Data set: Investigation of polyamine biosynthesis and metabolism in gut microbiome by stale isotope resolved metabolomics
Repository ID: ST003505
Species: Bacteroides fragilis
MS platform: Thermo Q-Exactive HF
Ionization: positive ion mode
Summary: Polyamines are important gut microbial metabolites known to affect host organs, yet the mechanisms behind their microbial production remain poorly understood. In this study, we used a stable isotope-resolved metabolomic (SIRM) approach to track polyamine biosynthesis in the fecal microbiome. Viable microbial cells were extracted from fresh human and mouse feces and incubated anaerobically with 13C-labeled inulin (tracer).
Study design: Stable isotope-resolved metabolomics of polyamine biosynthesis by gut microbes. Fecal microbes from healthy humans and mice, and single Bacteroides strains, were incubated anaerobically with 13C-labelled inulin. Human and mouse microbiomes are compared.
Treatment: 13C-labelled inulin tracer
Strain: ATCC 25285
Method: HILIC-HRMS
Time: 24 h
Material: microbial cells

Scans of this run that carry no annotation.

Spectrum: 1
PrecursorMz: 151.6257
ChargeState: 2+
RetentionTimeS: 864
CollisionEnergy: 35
mz: [58.066,59.074,60.082,74.061,84.081,114.128,128.623,129.125,140.107,151.626]
intensity: [25,33,4,2,3,7,14,3,2,100]

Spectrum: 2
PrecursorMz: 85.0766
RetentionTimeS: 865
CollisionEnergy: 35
mz: [54.085,68.025,68.050,69.034,85.077]
intensity: [3,9,28,8,100]

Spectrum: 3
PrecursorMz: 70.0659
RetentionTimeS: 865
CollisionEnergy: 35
mz: [52.789,56.650,61.224,61.565,68.050,70.066]
intensity: [1,1,1,1,2,100]

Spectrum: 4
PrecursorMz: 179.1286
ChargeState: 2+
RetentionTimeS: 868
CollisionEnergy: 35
mz: [84.081,92.079,147.613,152.071,179.129,205.064,228.171,229.155,304.871,340.223]
intensity: [100,24,36,38,39,24,80,76,32,26]

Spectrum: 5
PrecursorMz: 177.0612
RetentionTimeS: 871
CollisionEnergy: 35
mz: [70.066,88.022,115.087,116.071,118.087,149.024,159.077,177.061]
intensity: [17,7,6,14,5,13,5,100]

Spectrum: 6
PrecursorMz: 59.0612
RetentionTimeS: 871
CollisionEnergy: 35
mz: [58.066,59.061]
intensity: [1,100]

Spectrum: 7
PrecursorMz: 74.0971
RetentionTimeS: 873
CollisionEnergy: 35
mz: [54.577,56.050,57.071,58.927,58.930,61.197,61.249,61.259,72.145,74.097]
intensity: [1,3,3,1,1,2,2,2,1,100]

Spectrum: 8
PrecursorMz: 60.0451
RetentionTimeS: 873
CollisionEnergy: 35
mz: [59.035,59.061,59.087,60.045,60.056,60.065,60.082]
intensity: [1,100,1,11,5,4,2]

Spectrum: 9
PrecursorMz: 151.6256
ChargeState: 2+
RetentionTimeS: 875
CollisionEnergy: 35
mz: [58.066,59.074,60.082,61.361,66.474,74.061,114.128,128.623,144.119,151.626]
intensity: [23,26,4,3,3,4,7,15,3,100]

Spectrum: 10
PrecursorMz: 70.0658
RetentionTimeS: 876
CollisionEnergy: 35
mz: [58.950,64.999,68.050,70.066]
intensity: [1,1,2,100]

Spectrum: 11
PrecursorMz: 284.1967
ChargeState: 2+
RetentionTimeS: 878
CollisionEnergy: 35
mz: [63.819,66.433,69.230,70.066,82.195,193.134,205.584,205.593,239.139,304.879]
intensity: [34,39,35,56,42,44,51,39,100,51]

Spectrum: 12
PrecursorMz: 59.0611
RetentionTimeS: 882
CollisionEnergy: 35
mz: [59.061]
intensity: [100]

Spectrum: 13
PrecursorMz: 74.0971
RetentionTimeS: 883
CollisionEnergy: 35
mz: [52.076,56.050,56.737,61.189,61.325,63.722,63.728,63.745,63.761,74.097]
intensity: [1,4,2,1,2,1,1,1,1,100]

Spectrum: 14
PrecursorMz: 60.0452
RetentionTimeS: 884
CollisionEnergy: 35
mz: [59.035,59.036,59.061,59.087,60.045,60.056,60.065,60.082]
intensity: [1,1,100,1,9,4,3,1]

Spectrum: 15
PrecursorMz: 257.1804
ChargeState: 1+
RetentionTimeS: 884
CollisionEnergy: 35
mz: [70.066,98.061,152.107,169.134,170.137,197.129,198.132,212.095,239.151,257.181]
intensity: [4,4,4,28,5,100,26,26,14,19]

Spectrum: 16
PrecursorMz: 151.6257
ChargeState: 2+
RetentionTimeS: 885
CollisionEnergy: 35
mz: [58.066,59.006,59.074,66.453,89.060,114.128,128.623,151.626,206.712,237.196]
intensity: [25,7,34,6,9,7,13,100,8,6]

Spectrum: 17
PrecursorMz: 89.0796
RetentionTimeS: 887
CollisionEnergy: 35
mz: [70.066,71.960,72.045,72.081,89.080]
intensity: [35,5,63,30,100]

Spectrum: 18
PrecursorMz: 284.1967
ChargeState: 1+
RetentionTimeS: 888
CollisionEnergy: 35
mz: [64.997,68.985,70.066,122.876,129.103,164.931,193.134,223.202,236.938,239.140]
intensity: [34,35,93,40,52,36,64,38,41,100]

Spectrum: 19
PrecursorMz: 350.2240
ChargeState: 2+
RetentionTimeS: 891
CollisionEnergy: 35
mz: [66.546,72.082,84.081,234.171,291.684,300.690,350.225,420.715,636.362,665.548]
intensity: [29,100,47,32,34,46,78,28,29,29]

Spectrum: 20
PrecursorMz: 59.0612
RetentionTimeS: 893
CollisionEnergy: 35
mz: [59.030,59.035,59.061,59.087]
intensity: [1,1,100,1]

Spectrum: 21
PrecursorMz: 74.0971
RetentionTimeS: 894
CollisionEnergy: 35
mz: [56.050,61.309,61.319,61.340,63.764,66.417,66.429,69.159,69.177,74.097]
intensity: [2,1,1,1,1,1,1,2,2,100]

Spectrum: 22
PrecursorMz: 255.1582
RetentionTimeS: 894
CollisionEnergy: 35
mz: [125.071,166.134,167.118,194.129,195.113,196.117,220.108,237.135]
intensity: [5,4,15,31,100,18,3,5]

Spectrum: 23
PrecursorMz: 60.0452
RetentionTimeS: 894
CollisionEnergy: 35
mz: [56.928,60.045]
intensity: [5,100]

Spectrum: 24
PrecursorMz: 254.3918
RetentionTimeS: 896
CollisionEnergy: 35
mz: [125.071,166.134,167.118,194.129,195.113,196.117,237.135]
intensity: [3,3,12,30,100,8,6]

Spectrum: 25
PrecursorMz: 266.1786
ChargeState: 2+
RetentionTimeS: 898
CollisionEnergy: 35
mz: [84.081,100.076,104.107,110.072,114.608,129.103,197.129,202.132,266.179,403.256]
intensity: [62,29,23,25,86,24,31,100,32,30]

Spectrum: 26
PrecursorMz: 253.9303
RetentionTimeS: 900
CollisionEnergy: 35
mz: [167.118,194.129,195.113,237.135]
intensity: [11,27,100,6]

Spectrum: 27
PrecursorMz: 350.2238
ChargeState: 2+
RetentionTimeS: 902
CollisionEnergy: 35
mz: [72.082,84.082,118.087,234.171,282.680,291.684,300.691,327.221,350.225,356.266]
intensity: [100,39,27,25,28,48,55,29,88,32]

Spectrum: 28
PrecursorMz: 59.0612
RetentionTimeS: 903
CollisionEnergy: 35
mz: [59.035,59.061,59.087]
intensity: [1,100,1]

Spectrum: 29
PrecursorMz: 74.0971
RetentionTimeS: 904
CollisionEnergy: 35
mz: [50.978,53.593,54.188,56.050,56.458,57.046,61.295,66.439,72.216,74.097]
intensity: [1,1,1,3,1,2,1,2,1,100]

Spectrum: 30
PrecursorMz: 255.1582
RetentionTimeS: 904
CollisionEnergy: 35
mz: [125.071,167.118,194.129,195.113,196.117,237.135]
intensity: [4,12,21,100,19,5]

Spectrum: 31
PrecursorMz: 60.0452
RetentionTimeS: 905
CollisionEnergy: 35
mz: [59.061,60.045,60.057,60.065,60.082]
intensity: [100,10,5,3,2]

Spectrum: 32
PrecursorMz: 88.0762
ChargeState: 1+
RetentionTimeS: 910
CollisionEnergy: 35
mz: [70.066,72.045,84.965,88.076]
intensity: [7,1,1,100]

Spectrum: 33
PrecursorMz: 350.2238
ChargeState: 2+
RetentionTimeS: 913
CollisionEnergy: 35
mz: [72.082,84.081,129.103,216.653,234.171,291.684,300.690,350.224,356.267,467.337]
intensity: [100,26,25,19,29,17,74,76,17,15]

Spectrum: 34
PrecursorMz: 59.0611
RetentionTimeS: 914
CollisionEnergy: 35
mz: [58.066,59.061]
intensity: [1,100]

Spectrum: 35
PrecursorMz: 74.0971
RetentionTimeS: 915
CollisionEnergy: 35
mz: [50.189,52.893,56.050,56.962,57.046,61.134,61.538,64.005,70.235,74.097]
intensity: [1,1,4,1,2,1,1,1,1,100]

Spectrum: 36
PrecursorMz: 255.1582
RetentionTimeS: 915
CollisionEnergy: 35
mz: [125.071,167.118,194.129,195.113,196.117,237.135]
intensity: [3,10,17,100,19,5]

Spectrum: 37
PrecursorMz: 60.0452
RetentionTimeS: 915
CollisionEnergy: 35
mz: [52.935,60.045]
intensity: [8,100]

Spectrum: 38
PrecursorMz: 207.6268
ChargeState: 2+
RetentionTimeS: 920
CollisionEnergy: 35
mz: [61.008,84.045,84.081,129.103,130.845,175.120,207.627,225.043,227.023,286.188]
intensity: [22,72,80,33,26,100,51,52,27,39]

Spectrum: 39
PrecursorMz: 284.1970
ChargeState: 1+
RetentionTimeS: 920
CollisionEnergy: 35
mz: [65.029,82.039,83.023,193.134,205.817,212.776,239.139,282.187]
intensity: [34,37,36,52,49,45,100,37]

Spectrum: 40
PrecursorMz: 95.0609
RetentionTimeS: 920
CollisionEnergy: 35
mz: [50.103,54.484,54.814,58.808,61.505,65.218,68.050,73.854,82.466,95.061]
intensity: [3,3,3,3,3,3,17,3,3,100]

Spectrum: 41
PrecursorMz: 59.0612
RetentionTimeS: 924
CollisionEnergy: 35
mz: [59.036,59.061]
intensity: [1,100]

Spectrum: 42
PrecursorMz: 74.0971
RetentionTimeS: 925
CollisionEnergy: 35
mz: [50.986,54.789,54.864,56.050,58.846,59.297,61.482,66.571,68.890,74.097]
intensity: [1,1,1,2,1,1,1,1,1,100]

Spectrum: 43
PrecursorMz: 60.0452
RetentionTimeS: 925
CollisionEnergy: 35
mz: [59.036,59.061,60.045,60.056,60.065,60.082]
intensity: [1,100,10,5,4,2]

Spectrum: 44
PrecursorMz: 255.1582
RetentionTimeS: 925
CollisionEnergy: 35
mz: [125.071,167.118,194.129,195.113,196.117,237.135]
intensity: [3,11,16,100,19,5]

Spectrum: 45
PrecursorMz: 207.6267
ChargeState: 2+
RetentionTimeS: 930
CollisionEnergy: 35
mz: [70.066,84.045,84.081,129.102,143.597,149.059,175.119,207.627,225.043,286.188]
intensity: [33,100,68,38,36,24,93,73,26,35]

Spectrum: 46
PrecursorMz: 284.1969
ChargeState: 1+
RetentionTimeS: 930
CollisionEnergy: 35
mz: [50.927,52.897,193.134,203.767,239.140,241.883]
intensity: [29,29,41,28,100,32]

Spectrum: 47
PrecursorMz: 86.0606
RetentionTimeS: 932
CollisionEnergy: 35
mz: [56.009,58.066,58.990,65.888,68.025,68.050,69.034,69.037,70.066,86.061]
intensity: [7,7,8,7,7,12,20,8,12,100]

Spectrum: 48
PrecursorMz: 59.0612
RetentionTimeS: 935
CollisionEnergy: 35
mz: [59.061]
intensity: [100]

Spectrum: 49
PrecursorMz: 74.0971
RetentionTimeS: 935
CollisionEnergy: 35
mz: [56.050,56.671,66.442,69.282,74.097]
intensity: [2,1,1,1,100]

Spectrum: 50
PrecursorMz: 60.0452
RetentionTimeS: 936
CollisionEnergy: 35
mz: [59.061,60.045,60.056,60.065,60.082]
intensity: [100,11,5,4,1]

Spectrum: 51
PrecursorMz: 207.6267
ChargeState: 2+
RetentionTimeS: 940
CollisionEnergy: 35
mz: [70.066,84.045,84.081,102.055,129.103,175.120,207.626,225.043,258.747,286.188]
intensity: [30,66,100,21,35,44,37,32,17,31]

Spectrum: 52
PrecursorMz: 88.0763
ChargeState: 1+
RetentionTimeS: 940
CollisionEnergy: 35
mz: [58.893,70.066,72.045,88.076]
intensity: [1,5,1,100]

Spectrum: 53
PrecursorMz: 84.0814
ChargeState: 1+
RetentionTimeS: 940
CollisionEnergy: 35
mz: [55.055,56.050,67.055,82.066,84.081]
intensity: [2,14,2,1,100]

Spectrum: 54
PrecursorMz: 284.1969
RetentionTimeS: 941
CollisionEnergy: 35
mz: [55.038,70.066,77.036,89.934,202.039,205.038,239.139]
intensity: [40,48,43,46,45,41,100]

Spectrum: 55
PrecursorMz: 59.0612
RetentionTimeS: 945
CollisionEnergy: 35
mz: [59.061]
intensity: [100]

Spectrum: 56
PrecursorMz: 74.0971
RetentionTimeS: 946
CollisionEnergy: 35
mz: [50.903,55.144,56.050,58.815,66.174,66.191,68.879,68.959,69.467,74.097]
intensity: [1,1,3,1,1,1,1,1,1,100]

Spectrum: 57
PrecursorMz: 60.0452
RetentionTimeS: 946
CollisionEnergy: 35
mz: [59.061,60.045,60.056,60.065,60.082]
intensity: [100,12,5,4,2]

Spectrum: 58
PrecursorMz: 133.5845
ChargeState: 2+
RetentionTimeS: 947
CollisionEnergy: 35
mz: [52.550,55.055,70.066,98.061,110.072,115.087,116.071,167.093,193.072,195.088]
intensity: [11,15,100,57,20,11,77,16,11,45]

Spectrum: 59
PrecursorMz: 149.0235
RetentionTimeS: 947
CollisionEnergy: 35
mz: [84.081,85.085,121.029,131.090,132.091,149.024]
intensity: [37,100,4,39,3,14]

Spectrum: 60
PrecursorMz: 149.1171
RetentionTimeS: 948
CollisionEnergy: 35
mz: [84.081,85.085,86.088,121.029,131.090,132.090]
intensity: [49,100,9,8,36,9]

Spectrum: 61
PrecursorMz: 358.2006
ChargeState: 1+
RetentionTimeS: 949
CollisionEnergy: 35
mz: [191.077,212.095]
intensity: [5,100]

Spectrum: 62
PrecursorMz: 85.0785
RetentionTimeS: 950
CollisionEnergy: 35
mz: [55.055,56.050,57.054,67.055]
intensity: [13,100,6,10]

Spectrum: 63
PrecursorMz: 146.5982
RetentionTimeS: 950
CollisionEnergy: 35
mz: [84.081,130.087]
intensity: [100,36]

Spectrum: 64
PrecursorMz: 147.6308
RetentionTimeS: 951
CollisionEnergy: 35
mz: [84.081,85.085,130.087]
intensity: [100,7,36]

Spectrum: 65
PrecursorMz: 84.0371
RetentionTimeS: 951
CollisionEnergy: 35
mz: [55.055,56.050,67.055,82.066]
intensity: [12,100,12,4]

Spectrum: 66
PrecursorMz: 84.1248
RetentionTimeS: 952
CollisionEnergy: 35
mz: [55.055,56.050,67.055,82.066]
intensity: [12,100,13,4]

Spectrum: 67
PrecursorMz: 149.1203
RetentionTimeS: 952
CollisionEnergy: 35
mz: [84.081,85.085,86.088,121.029,131.090,132.090]
intensity: [49,100,9,8,38,7]

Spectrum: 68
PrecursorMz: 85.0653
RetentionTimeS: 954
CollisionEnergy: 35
mz: [55.055,56.050,57.054,67.055]
intensity: [12,100,10,10]

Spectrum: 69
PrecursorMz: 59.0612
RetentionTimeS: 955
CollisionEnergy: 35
mz: [59.061]
intensity: [100]

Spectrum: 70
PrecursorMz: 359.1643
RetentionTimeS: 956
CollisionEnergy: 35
mz: [191.077,212.095,213.099]
intensity: [30,100,16]

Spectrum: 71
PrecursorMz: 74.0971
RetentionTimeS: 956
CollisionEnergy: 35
mz: [56.050,61.313,61.326,61.473,63.788,66.458,66.538,68.248,69.222,74.097]
intensity: [2,1,1,2,1,2,1,1,1,100]

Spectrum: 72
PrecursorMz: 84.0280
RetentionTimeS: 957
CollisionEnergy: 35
mz: [55.055,56.050,67.055]
intensity: [10,100,10]

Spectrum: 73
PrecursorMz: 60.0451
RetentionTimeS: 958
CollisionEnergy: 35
mz: [59.061,60.045,60.056,60.058,60.065,60.082]
intensity: [100,11,4,2,4,2]

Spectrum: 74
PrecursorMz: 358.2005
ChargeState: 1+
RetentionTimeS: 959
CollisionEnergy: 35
mz: [191.077,212.095]
intensity: [5,100]

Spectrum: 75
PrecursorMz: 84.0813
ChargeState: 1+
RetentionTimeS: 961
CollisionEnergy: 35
mz: [55.055,56.050,67.055,82.066,84.081]
intensity: [1,14,2,1,100]

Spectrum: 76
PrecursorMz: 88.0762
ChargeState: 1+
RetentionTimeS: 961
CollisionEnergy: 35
mz: [50.954,58.984,70.066,72.045,88.076]
intensity: [1,1,5,1,100]

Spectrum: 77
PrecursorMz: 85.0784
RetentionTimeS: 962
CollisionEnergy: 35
mz: [55.055,56.050,57.054,57.071,67.055]
intensity: [12,100,5,3,14]

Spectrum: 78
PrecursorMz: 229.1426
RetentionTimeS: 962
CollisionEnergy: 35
mz: [98.061,141.102,142.106,168.113,169.097,170.101,211.119,212.124]
intensity: [4,28,5,4,100,23,12,3]

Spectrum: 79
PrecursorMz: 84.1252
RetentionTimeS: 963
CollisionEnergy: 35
mz: [55.055,56.050,67.055]
intensity: [10,100,9]

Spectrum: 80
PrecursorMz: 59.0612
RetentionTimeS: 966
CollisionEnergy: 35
mz: [59.061,59.087]
intensity: [100,1]

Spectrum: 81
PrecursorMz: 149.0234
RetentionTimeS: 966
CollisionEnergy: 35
mz: [84.081,84.117,85.085,121.029,130.087,131.090,132.091,149.024]
intensity: [41,3,100,9,3,46,4,41]

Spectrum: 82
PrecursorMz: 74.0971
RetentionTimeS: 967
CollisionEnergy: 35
mz: [52.909,52.937,52.955,56.050,56.796,56.946,57.034,61.502,61.574,74.097]
intensity: [1,1,1,3,1,1,2,1,1,100]

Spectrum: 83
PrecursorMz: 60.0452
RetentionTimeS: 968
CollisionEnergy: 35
mz: [59.036,59.061,59.088,60.045,60.056,60.058,60.065,60.082]
intensity: [1,100,1,11,5,2,3,2]

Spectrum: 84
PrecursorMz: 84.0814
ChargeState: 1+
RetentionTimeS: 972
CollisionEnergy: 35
mz: [55.055,56.050,67.055,82.066,84.081]
intensity: [1,15,2,1,100]

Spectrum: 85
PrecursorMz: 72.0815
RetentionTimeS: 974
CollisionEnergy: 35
mz: [52.816,53.350,55.055,56.887,57.058,61.388,61.526,64.012,66.500,72.081]
intensity: [4,3,13,3,10,3,3,4,3,100]

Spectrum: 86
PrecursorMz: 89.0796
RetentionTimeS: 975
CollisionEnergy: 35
mz: [55.055,70.066,72.045,72.081,89.080]
intensity: [6,34,58,36,100]

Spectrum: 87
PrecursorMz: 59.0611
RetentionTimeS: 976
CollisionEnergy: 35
mz: [59.035,59.061,59.087]
intensity: [1,100,1]

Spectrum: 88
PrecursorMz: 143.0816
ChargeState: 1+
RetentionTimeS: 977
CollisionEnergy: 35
mz: [80.050,85.924,117.070,122.855,126.055,143.082]
intensity: [36,28,27,27,77,100]

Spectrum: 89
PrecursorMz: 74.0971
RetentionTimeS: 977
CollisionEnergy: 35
mz: [50.822,51.427,56.050,61.340,63.793,63.800,66.450,69.227,69.232,74.097]
intensity: [1,1,4,1,1,1,1,1,1,100]

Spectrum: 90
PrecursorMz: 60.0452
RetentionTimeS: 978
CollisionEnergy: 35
mz: [59.061,59.087,60.045,60.056,60.065,60.082]
intensity: [100,1,11,8,3,1]

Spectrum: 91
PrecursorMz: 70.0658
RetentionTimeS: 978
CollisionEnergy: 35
mz: [53.109,55.448,56.654,56.812,59.050,61.048,61.146,61.182,63.615,70.066]
intensity: [1,1,1,1,2,2,2,2,2,100]

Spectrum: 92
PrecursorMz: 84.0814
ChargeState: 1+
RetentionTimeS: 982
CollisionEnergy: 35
mz: [55.055,56.050,67.055,82.066,84.081]
intensity: [2,15,2,1,100]

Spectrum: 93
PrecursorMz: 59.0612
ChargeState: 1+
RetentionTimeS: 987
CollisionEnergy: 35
mz: [59.061,59.087]
intensity: [100,1]

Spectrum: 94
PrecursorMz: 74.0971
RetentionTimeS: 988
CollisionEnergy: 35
mz: [53.459,56.050,59.735,63.648,63.705,66.374,66.397,66.464,72.119,74.097]
intensity: [1,3,1,1,1,1,1,1,1,100]

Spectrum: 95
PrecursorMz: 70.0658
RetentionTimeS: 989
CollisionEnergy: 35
mz: [68.050,70.066]
intensity: [2,100]

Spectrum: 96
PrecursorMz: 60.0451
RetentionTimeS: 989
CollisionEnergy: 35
mz: [59.011,59.061,60.045,60.056,60.082]
intensity: [1,100,11,36,2]

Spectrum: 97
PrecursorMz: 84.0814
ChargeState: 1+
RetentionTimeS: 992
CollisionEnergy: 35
mz: [55.055,56.050,67.055,82.066,84.081]
intensity: [1,15,2,1,100]

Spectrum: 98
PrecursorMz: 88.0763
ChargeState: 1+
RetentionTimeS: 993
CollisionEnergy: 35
mz: [52.959,59.044,70.066,88.076]
intensity: [1,1,4,100]

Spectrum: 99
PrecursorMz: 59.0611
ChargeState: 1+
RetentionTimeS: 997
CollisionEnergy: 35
mz: [59.061]
intensity: [100]

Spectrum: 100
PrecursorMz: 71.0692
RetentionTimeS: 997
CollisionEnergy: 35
mz: [68.050,71.069]
intensity: [17,100]

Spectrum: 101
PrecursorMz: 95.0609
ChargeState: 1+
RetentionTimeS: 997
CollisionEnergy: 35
mz: [52.590,61.257,63.658,63.733,66.364,66.365,68.050,78.643,82.344,95.061]
intensity: [1,1,1,1,1,2,4,1,1,100]

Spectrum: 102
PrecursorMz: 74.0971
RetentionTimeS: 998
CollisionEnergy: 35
mz: [56.050,56.143,61.275,66.378,66.473,66.499,69.297,69.415,72.150,74.097]
intensity: [1,1,2,1,1,1,1,1,1,100]

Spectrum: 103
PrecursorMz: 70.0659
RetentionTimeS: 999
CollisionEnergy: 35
mz: [68.050,70.066]
intensity: [2,100]

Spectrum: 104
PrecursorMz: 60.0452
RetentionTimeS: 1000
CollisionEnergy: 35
mz: [59.061,59.087,60.045,60.056,60.082]
intensity: [100,1,11,52,1]

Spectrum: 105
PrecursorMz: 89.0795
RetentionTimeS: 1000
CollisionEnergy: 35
mz: [70.066,71.069,72.045,72.082,89.080]
intensity: [31,5,45,30,100]

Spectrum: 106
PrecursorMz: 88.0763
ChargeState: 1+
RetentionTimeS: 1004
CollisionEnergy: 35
mz: [50.966,63.967,70.066,72.045,88.076]
intensity: [1,1,5,1,100]

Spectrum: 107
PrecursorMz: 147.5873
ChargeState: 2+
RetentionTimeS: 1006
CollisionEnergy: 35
mz: [70.066,82.053,84.081,110.072,118.063,130.087,130.098,133.590,147.588,235.119]
intensity: [53,72,100,30,40,49,88,27,54,24]

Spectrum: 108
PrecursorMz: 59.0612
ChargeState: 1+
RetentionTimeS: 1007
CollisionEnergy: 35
mz: [56.972,59.061]
intensity: [1,100]

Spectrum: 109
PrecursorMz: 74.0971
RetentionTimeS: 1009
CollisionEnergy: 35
mz: [52.014,56.050,61.220,61.255,61.281,63.722,66.284,66.307,69.182,74.097]
intensity: [1,2,1,1,1,1,1,1,1,100]

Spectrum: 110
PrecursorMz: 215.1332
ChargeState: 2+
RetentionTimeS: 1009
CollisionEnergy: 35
mz: [60.056,127.087,154.098,155.082,156.085,172.108,197.104,215.134]
intensity: [3,12,4,100,14,3,19,17]

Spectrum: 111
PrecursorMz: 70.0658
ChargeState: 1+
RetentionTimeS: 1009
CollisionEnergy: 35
mz: [68.050,70.066]
intensity: [2,100]

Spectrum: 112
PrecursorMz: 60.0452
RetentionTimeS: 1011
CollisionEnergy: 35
mz: [59.061,60.045,60.056,60.065,60.082]
intensity: [100,12,26,4,2]

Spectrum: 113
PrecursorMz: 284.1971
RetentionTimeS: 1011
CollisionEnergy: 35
mz: [51.931,62.983,150.181,239.140]
intensity: [49,52,51,100]

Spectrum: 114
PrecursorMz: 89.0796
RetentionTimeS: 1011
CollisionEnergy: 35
mz: [70.066,72.045,72.081,89.080]
intensity: [23,48,29,100]

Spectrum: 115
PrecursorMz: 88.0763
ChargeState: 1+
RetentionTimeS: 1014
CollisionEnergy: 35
mz: [70.066,72.045,88.076]
intensity: [5,1,100]

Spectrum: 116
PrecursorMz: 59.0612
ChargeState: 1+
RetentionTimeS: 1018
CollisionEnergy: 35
mz: [59.061]
intensity: [100]

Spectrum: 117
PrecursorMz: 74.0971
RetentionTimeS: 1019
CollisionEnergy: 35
mz: [51.352,56.050,59.063,60.694,61.499,66.567,69.018,69.177,74.097]
intensity: [1,3,1,1,1,1,1,1,100]

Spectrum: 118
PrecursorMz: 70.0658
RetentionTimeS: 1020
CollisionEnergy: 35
mz: [50.965,57.001,68.050,70.066]
intensity: [1,1,2,100]
